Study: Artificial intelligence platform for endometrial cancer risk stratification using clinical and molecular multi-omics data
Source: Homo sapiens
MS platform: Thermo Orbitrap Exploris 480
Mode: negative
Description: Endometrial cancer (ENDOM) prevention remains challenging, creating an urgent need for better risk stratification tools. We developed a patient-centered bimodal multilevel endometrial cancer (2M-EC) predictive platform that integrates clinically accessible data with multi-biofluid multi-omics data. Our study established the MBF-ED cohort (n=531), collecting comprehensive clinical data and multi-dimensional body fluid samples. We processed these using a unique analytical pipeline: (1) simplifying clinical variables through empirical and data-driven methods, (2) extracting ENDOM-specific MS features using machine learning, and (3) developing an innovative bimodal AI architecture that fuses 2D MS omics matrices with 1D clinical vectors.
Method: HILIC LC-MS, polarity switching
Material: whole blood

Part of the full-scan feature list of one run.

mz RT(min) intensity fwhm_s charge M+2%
119.035 3.97 2.8e6 5 - -
182.057 3.97 6.7e5 7 - -
194.046 3.98 1.7e6 6 - -
196.073 3.98 6.9e5 5 - -
600.352 4.00 3.2e6 5 1 -
195.052 4.00 1.1e6 6 - -
608.356 4.00 9.7e5 13 1 -
509.275 4.00 6.9e5 5 - -
208.061 4.01 5.7e6 7 1 -
584.357 4.01 4.5e6 12 1 -
119.035 4.01 3.7e6 10 - -
495.296 4.01 2.8e6 5 - -
164.072 4.01 7.7e5 5 - -
243.968 4.03 5.5e6 7 1 -
217.012 4.03 2.9e6 12 - -
253.135 4.03 8.9e5 10 - -
407.280 4.03 7.9e5 9 - -
155.952 4.03 7.0e5 7 - -
255.114 4.03 5.2e5 5 - -
264.107 4.04 3.0e6 6 - -
223.009 4.04 3.0e6 12 - -
99.926 4.04 1.9e6 9 - -
257.819 4.04 1.1e6 9 - -
146.983 4.04 8.2e5 13 - -
222.077 4.04 7.9e5 5 - -
172.955 4.04 5.5e5 6 - -
263.059 4.05 5.9e6 9 - -
222.016 4.05 4.6e6 10 - -
201.802 4.05 1.8e6 7 - -
145.062 4.05 1.4e6 6 - -
612.388 4.05 1.4e6 7 1 -
255.822 4.05 1.3e6 7 - -
111.020 4.05 1.2e6 7 - -
193.815 4.05 1.0e6 5 - -
72.993 4.05 9.0e5 10 - -
160.842 4.05 7.9e5 9 - -
259.816 4.05 7.3e5 3 - -
162.839 4.05 6.0e5 7 - -
610.372 4.05 5.7e5 8 - -
220.998 4.05 4.9e5 5 - -
